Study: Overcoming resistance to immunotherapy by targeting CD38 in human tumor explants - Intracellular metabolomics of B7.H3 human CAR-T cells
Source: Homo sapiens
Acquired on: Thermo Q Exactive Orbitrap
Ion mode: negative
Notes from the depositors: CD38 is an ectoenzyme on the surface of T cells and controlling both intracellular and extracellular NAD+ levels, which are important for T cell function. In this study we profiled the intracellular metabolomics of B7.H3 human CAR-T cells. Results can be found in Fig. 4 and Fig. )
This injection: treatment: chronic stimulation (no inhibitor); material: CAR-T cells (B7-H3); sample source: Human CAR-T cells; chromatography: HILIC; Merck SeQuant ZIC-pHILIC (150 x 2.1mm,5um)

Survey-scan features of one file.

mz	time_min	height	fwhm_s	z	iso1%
294.082	8.56	1.6e6	12	-	-
209.934	8.56	1.4e6	7	-	-
252.941	8.56	1.2e6	7	-	-
159.845	8.56	1.2e6	7	-	-
383.002	8.56	1.2e6	7	-	-
304.029	8.56	1.1e6	7	-	-
138.875	8.56	1.0e6	8	-	-
161.842	8.56	9.8e5	16	-	-
136.877	8.56	9.6e5	12	-	-
109.040	8.56	8.9e5	10	-	-
244.022	8.56	7.8e5	7	-	-
311.911	8.56	7.6e5	8	-	-
336.898	8.56	7.0e5	9	-	-
283.958	8.56	6.2e5	7	-	-
170.052	8.56	6.2e5	10	-	-
254.938	8.56	6.0e5	7	-	-
285.955	8.56	5.6e5	7	-	-
211.931	8.56	5.5e5	7	-	-
206.030	8.56	5.3e5	14	-	-
164.038	8.56	4.7e5	6	-	-
234.930	8.56	4.6e5	6	-	-
248.077	8.56	4.5e5	10	-	-
380.905	8.56	4.3e5	8	-	-
275.935	8.56	4.3e5	6	-	-
153.030	8.56	4.2e5	8	-	-
282.045	8.56	3.7e5	6	-	-
163.839	8.56	3.5e5	7	-	-
434.892	8.56	3.5e5	7	-	-
314.965	8.56	3.4e5	5	-	-
176.020	8.56	3.4e5	10	-	-
275.998	8.56	3.2e5	12	-	-
126.019	8.56	3.2e5	12	-	-
354.960	8.56	3.2e5	7	-	-
121.040	8.56	3.1e5	7	-	-
153.019	8.56	3.0e5	27	-	-
237.028	8.56	2.6e5	6	-	-
110.899	8.56	2.6e5	7	-	-
207.051	8.56	2.5e5	13	-	-
246.019	8.56	2.5e5	8	-	-
273.037	8.56	2.3e5	5	-	-
229.082	8.56	2.2e5	8	-	-
293.996	8.56	2.2e5	12	-	-
117.067	8.56	2.1e5	12	-	-
254.078	8.58	1.8e6	8	-	-
245.043	8.58	1.5e6	9	-	-
326.062	8.58	1.2e6	9	-	-
173.017	8.58	1.0e6	10	-	-
197.957	8.58	9.0e5	7	-	-
236.987	8.58	7.6e5	8	-	-
361.007	8.58	7.4e5	5	-	-
268.800	8.58	7.3e5	13	-	-
96.922	8.58	5.4e5	20	-	-
267.045	8.58	4.2e5	6	-	-
147.041	8.58	4.1e5	7	-	-
291.083	8.58	4.0e5	8	-	-
199.954	8.58	3.5e5	7	-	-
382.006	8.58	2.7e5	6	-	-
202.049	8.58	2.7e5	7	-	-
356.915	8.58	2.7e5	8	-	-
258.981	8.58	2.6e5	7	-	-
228.051	8.58	2.5e5	14	-	-
288.908	8.60	1.4e6	9	-	-
319.006	8.60	1.2e6	7	-	-
291.071	8.60	1.1e6	12	-	-
283.029	8.60	1.1e6	7	-	-
167.021	8.60	1.0e6	8	-	-
275.040	8.60	9.2e5	14	-	-
319.078	8.60	8.8e5	24	-	-
246.056	8.60	7.7e5	24	-	-
364.889	8.60	6.9e5	3	-	-
343.979	8.60	6.7e5	7	-	-
216.051	8.60	5.4e5	9	-	-
321.003	8.60	5.3e5	6	-	-
394.958	8.60	4.9e5	5	-	-
268.900	8.60	4.5e5	8	-	-
176.056	8.60	4.0e5	6	-	-
260.979	8.60	3.9e5	8	-	-
310.901	8.60	3.8e5	6	-	-
179.019	8.60	3.6e5	10	-	-
196.064	8.60	3.4e5	9	-	-
212.928	8.60	3.3e5	5	-	-
251.003	8.60	2.7e5	12	-	-
234.921	8.60	2.6e5	9	-	-
164.839	8.60	2.5e5	5	-	-
266.001	8.62	1.9e6	20	-	-
346.991	8.62	1.8e6	9	-	-
315.984	8.62	1.2e6	7	-	-
198.040	8.62	5.0e5	14	-	-
307.094	8.62	5.0e5	3	-	-
152.883	8.62	3.8e5	12	-	-
362.986	8.64	1.3e6	9	-	-
411.021	8.64	1.2e6	13	-	-
363.037	8.64	8.2e5	14	-	-
345.074	8.64	8.2e5	7	-	-
116.983	8.64	7.2e5	16	-	-
270.013	8.64	5.9e5	7	-	-
373.069	8.64	5.8e5	6	-	-
112.988	8.64	5.6e5	7	-	-
194.996	8.64	4.9e5	15	-	-
383.026	8.66	1.8e6	10	-	-
317.031	8.66	1.6e6	9	-	-
413.036	8.66	1.5e6	9	-	-
382.030	8.66	1.1e6	10	-	-
386.089	8.66	1.0e6	6	-	-
441.032	8.66	9.5e5	9	-	-
240.002	8.66	8.4e5	13	-	-
410.025	8.66	7.8e5	10	-	-
271.010	8.66	6.3e5	12	-	-
365.053	8.66	5.7e5	6	-	-
164.836	8.66	5.6e5	14	-	-
345.026	8.66	5.5e5	7	-	-
83.025	8.66	5.3e5	17	-	-
331.077	8.66	4.8e5	10	-	-
108.902	8.66	4.6e5	18	-	-
353.089	8.67	1.9e6	12	-	-
277.037	8.67	1.6e6	10	-	-
199.049	8.67	1.2e6	23	-	-
273.072	8.67	9.1e5	21	-	-
412.040	8.67	8.7e5	8	-	-
353.053	8.67	8.5e5	10	-	-
241.046	8.67	6.7e5	9	-	-
164.056	8.67	4.7e5	20	-	-
144.869	8.67	4.4e5	17	-	-
262.061	8.69	1.5e6	8	-	-
341.018	8.69	1.5e6	6	-	-
271.066	8.69	1.5e6	7	-	-
313.023	8.69	1.0e6	8	-	-
203.036	8.69	7.9e5	12	-	-
203.019	8.69	5.7e5	12	-	-
291.052	8.71	1.6e6	10	-	-
293.068	8.71	1.6e6	8	-	-
160.842	8.71	1.3e6	23	-	-
305.032	8.71	8.1e5	9	-	-
247.026	8.71	7.4e5	8	-	-
112.999	8.71	6.5e5	20	-	-
403.035	8.71	5.3e5	9	-	-
201.046	8.71	5.2e5	10	-	-
91.739	8.71	4.5e5	13	-	-
161.026	8.73	1.9e6	13	-	-
105.008	8.73	1.3e6	10	-	-
220.983	8.73	8.7e5	13	-	-
217.082	8.73	8.7e5	10	-	-
247.045	8.73	7.2e5	14	-	-
325.058	8.73	6.8e5	9	-	-
130.957	8.73	5.6e5	39	-	-
160.029	8.73	5.6e5	13	-	-
343.088	8.73	5.4e5	9	-	-
321.045	8.73	4.8e5	20	-	-
165.098	8.73	4.4e5	14	-	-
234.061	8.73	4.3e5	31	-	-
322.082	8.75	1.4e6	13	-	-
135.073	8.75	1.0e6	8	-	-
135.040	8.75	7.2e5	12	-	-
293.050	8.75	7.1e5	7	-	-
227.067	8.75	4.4e5	17	-	-
350.077	8.77	1.5e6	10	-	-
320.062	8.77	1.2e6	10	-	-
317.062	8.77	8.1e5	13	-	-
275.088	8.77	5.5e5	5	-	-
72.993	8.77	4.3e5	13	-	-
334.058	8.79	1.7e6	9	-	-
261.072	8.79	1.2e6	9	-	-
279.072	8.79	9.7e5	13	-	-
179.056	8.79	5.7e5	7	-	-
185.009	8.79	5.6e5	33	-	-
102.019	8.79	5.2e5	26	-	-
247.994	8.79	4.6e5	6	-	-
245.030	8.79	4.1e5	6	-	-
154.947	8.79	3.8e5	6	-	-
248.077	8.79	3.5e5	5	-	-
362.053	8.81	1.8e6	10	-	-
232.924	8.81	1.4e6	7	-	-
218.033	8.81	1.3e6	14	-	-
288.908	8.81	8.6e5	5	-	-
209.934	8.81	7.7e5	6	-	-
188.024	8.81	6.5e5	17	-	-
216.051	8.81	6.2e5	7	-	-
126.019	8.81	4.6e5	6	-	-
283.957	8.81	4.6e5	6	-	-
287.911	8.81	4.2e5	5	-	-
145.050	8.81	3.0e5	13	-	-
283.029	8.83	1.0e6	16	-	-
285.025	8.83	7.6e5	9	-	-
100.040	8.83	6.8e5	13	-	-
116.035	8.83	5.3e5	24	-	-
268.901	8.83	4.8e5	6	-	-
172.025	8.83	4.8e5	8	-	-
321.003	8.83	4.7e5	14	-	-
86.025	8.83	4.5e5	8	-	-
361.007	8.83	4.4e5	14	-	-
157.014	8.83	3.9e5	15	-	-
200.104	8.83	2.8e5	9	-	-
276.072	8.83	2.7e5	9	-	-
129.038	8.83	2.6e5	16	-	-
294.009	8.85	1.3e6	9	-	-
159.030	8.85	5.5e5	25	-	-
318.010	8.85	3.7e5	8	-	-
285.955	8.85	3.3e5	8	-	-
289.036	8.85	2.6e5	8	-	-
129.056	8.85	2.4e5	8	-	-
351.037	8.87	4.2e5	9	-	-
145.030	8.87	3.4e5	10	-	-
144.999	8.87	3.2e5	9	-	-
206.030	8.87	2.5e5	12	-	-
114.019	8.87	2.1e5	16	-	-
112.015	8.87	2.0e5	9	-	-
319.006	8.89	1.2e6	14	-	-
222.991	8.89	8.9e5	12	-	-
154.014	8.89	5.4e5	30	-	-
834.679	8.89	3.1e5	12	-	-
330.480	8.89	2.5e5	15	-	-
170.985	8.89	2.2e5	15	-	-
142.051	8.89	1.8e5	10	-	-
134.046	8.90	9.4e5	9	-	-
198.982	8.90	5.6e5	9	-	-
308.098	8.90	5.5e5	10	-	-
293.012	8.90	3.8e5	9	-	-
659.331	8.90	3.6e5	15	-	-
551.992	8.90	3.6e5	10	-	-
641.664	8.90	3.5e5	15	-	-
499.655	8.90	3.4e5	18	-	-
130.062	8.90	3.0e5	9	-	-
697.330	8.90	2.6e5	14	-	-
730.669	8.90	2.0e5	12	-	-
196.985	8.92	1.4e6	10	-	-
696.666	8.92	5.9e5	13	-	-
694.668	8.92	5.4e5	14	-	-
658.001	8.92	3.9e5	10	-	-
801.341	8.92	3.6e5	8	-	-
498.989	8.92	3.5e5	7	-	-
409.985	8.92	3.5e5	18	-	-
948.009	8.92	3.3e5	15	-	-
553.323	8.92	3.1e5	10	-	-
150.980	8.92	3.0e5	8	-	-
214.012	8.92	3.0e5	15	-	-
640.999	8.92	2.9e5	13	-	-
251.945	8.92	2.8e5	10	-	-
408.987	8.92	2.8e5	7	-	-
606.327	8.92	2.6e5	14	-	-
783.674	8.92	2.5e5	13	-	-
464.985	8.92	2.5e5	6	-	-
928.344	8.92	2.3e5	6	-	-
926.345	8.92	2.0e5	12	-	-
819.674	8.92	1.8e5	12	-	-
154.062	8.94	1.6e6	12	-	-
439.148	8.94	8.8e5	13	1	21
112.988	8.94	8.2e5	12	-	-
945.015	8.94	5.9e5	14	1	90
694.003	8.94	5.1e5	16	-	-
145.027	8.94	5.0e5	6	-	-
123.949	8.94	4.8e5	15	-	-
837.011	8.94	4.7e5	15	3	167
178.975	8.94	4.4e5	9	-	-
355.984	8.94	4.1e5	9	-	-
693.337	8.94	4.0e5	17	-	-
329.482	8.94	3.9e5	14	-	-
500.320	8.94	3.9e5	13	-	-
231.051	8.94	3.8e5	12	-	-
659.998	8.94	3.7e5	14	-	-
875.340	8.94	3.5e5	15	-	-
916.511	8.94	3.5e5	8	-	-
248.979	8.94	3.2e5	16	-	-
301.982	8.94	3.0e5	14	-	-
803.337	8.94	2.9e5	9	-	-
587.329	8.94	2.9e5	6	-	-
254.938	8.94	2.7e5	17	-	-
766.672	8.94	2.7e5	7	-	-
929.010	8.94	2.5e5	15	-	-
729.339	8.94	2.5e5	6	-	-
642.330	8.94	2.5e5	12	-	-
932.760	8.94	2.4e5	9	-	-
165.019	8.94	2.4e5	12	-	-
326.965	8.94	2.3e5	10	-	-
329.922	8.94	2.3e5	12	-	-
144.030	8.94	2.3e5	8	-	-
303.979	8.94	2.1e5	15	-	-
678.997	8.94	2.0e5	16	-	-
800.010	8.94	1.9e5	15	-	-
208.009	8.94	1.8e5	6	-	-
838.009	8.96	1.3e6	14	1	30
195.976	8.96	8.7e5	17	-	-
836.678	8.96	6.9e5	16	-	-
197.973	8.96	6.7e5	13	-	-
187.024	8.96	6.2e5	12	-	-
144.969	8.96	5.7e5	15	-	-
943.017	8.96	5.6e5	6	2	68
874.010	8.96	5.0e5	9	-	-
234.930	8.96	4.5e5	10	-	-
145.062	8.96	4.4e5	8	-	-
145.025	8.96	4.1e5	9	-	-
917.512	8.96	3.8e5	6	-	-
552.657	8.96	3.8e5	16	-	-
130.051	8.96	3.8e5	16	-	-
328.484	8.96	3.6e5	16	-	-
871.347	8.96	2.7e5	15	-	-
496.992	8.96	2.5e5	12	-	-
840.672	8.96	2.5e5	18	3	140
834.013	8.96	2.4e5	13	-	-
927.011	8.96	2.4e5	14	-	-
407.988	8.96	2.4e5	8	-	-
461.989	8.96	2.3e5	10	-	-
327.485	8.96	2.2e5	9	-	-
480.656	8.96	2.2e5	10	-	-
500.986	8.96	2.1e5	18	-	-
516.657	8.96	2.1e5	13	3	68
123.061	8.98	1.5e6	10	-	-
312.908	8.98	7.9e5	10	1	23
838.675	8.98	6.8e5	16	-	-
696.000	8.98	6.8e5	17	-	-
839.341	8.98	6.6e5	8	-	-
87.972	8.98	6.3e5	17	-	-
695.334	8.98	6.0e5	14	-	-
258.920	8.98	5.7e5	9	-	-
164.839	8.98	4.8e5	12	-	-
785.004	8.98	3.4e5	13	-	-
785.670	8.98	3.2e5	9	-	-
462.988	8.98	3.1e5	9	-	-
677.668	8.98	2.8e5	6	-	-
979.351	8.98	2.7e5	8	-	-
692.672	8.98	2.6e5	15	-	-
835.009	8.98	2.6e5	9	3	139
162.070	8.98	2.5e5	9	-	-
605.661	8.98	2.3e5	8	-	-
804.004	8.98	2.3e5	10	-	-
767.336	8.98	2.1e5	13	-	-
311.911	8.98	1.9e5	8	-	-
198.954	9.00	2.0e6	18	-	-
252.941	9.00	7.1e5	17	-	-
89.969	9.00	4.4e5	14	-	-
170.093	9.00	3.7e5	13	-	-
730.003	9.00	3.2e5	10	1	71
782.343	9.00	2.6e5	5	-	-
802.007	9.00	2.5e5	12	-	-
933.259	9.00	2.4e5	14	-	-
199.954	9.00	2.3e5	13	-	-
819.008	9.00	1.9e5	10	-	-
140.976	9.02	1.4e6	16	-	-
142.973	9.02	1.3e6	17	-	-
193.979	9.02	6.8e5	17	-	-
139.051	9.02	5.0e5	8	-	-
873.343	9.02	4.3e5	12	-	-
872.013	9.02	3.6e5	17	-	-
874.675	9.02	2.5e5	15	-	-
929.764	9.02	2.3e5	12	2	140
942.518	9.02	2.2e5	7	-	-
837.675	9.02	2.2e5	12	-	-
481.321	9.02	2.1e5	10	-	-
294.993	9.02	1.9e5	7	-	-
836.012	9.04	8.9e5	16	-	-
872.678	9.04	4.8e5	13	-	-
125.946	9.04	4.2e5	14	-	-
918.510	9.04	3.3e5	7	2	65
515.991	9.04	3.1e5	10	-	-
132.886	9.04	2.7e5	8	-	-
354.985	9.04	2.2e5	15	-	-
944.683	9.04	2.1e5	9	-	-
639.667	9.04	1.9e5	12	-	-
294.082	9.06	1.1e6	16	-	-
130.022	9.06	7.8e5	18	-	-
660.663	9.06	2.3e5	10	-	-
890.510	9.06	2.1e5	7	-	-
589.991	9.06	2.0e5	7	-	-
933.758	9.06	2.0e5	6	-	-
74.940	9.08	1.1e6	16	-	-
931.261	9.08	2.7e5	14	2	103
657.335	9.08	2.0e5	9	-	-
945.511	9.10	6.6e5	5	-	-
165.056	9.10	5.3e5	10	-	-
838.509	9.10	3.8e5	12	-	-
165.053	9.13	1.1e6	9	-	-
165.024	9.13	8.0e5	8	-	-
165.062	9.13	6.2e5	8	-	-
165.058	9.13	6.0e5	9	-	-
197.022	9.15	3.6e5	5	-	-
166.834	9.15	3.2e5	27	-	-
225.007	9.15	2.2e5	7	-	-
232.924	9.17	1.7e6	8	-	-
190.040	9.17	1.7e6	8	-	-
288.908	9.17	1.3e6	6	-	-
171.012	9.17	1.1e6	54	-	-
183.006	9.17	7.7e5	14	-	-
144.869	9.17	7.4e5	7	-	-
146.866	9.17	7.1e5	7	-	-
287.911	9.17	4.4e5	5	-	-
129.893	9.17	4.3e5	5	-	-
218.038	9.17	2.3e5	18	-	-
119.986	9.17	2.2e5	8	-	-
185.003	9.17	2.1e5	22	-	-
270.013	9.19	1.7e6	7	-	-
345.995	9.19	1.6e6	6	-	-
283.029	9.19	1.4e6	7	-	-
159.845	9.19	1.3e6	8	-	-
161.842	9.19	1.1e6	8	-	-
252.941	9.19	8.2e5	7	-	-
234.061	9.19	7.8e5	7	-	-
162.842	9.19	7.8e5	6	-	-
320.062	9.19	7.2e5	10	-	-
456.066	9.19	6.8e5	7	-	-
209.934	9.19	6.7e5	8	-	-
197.958	9.19	6.1e5	7	-	-
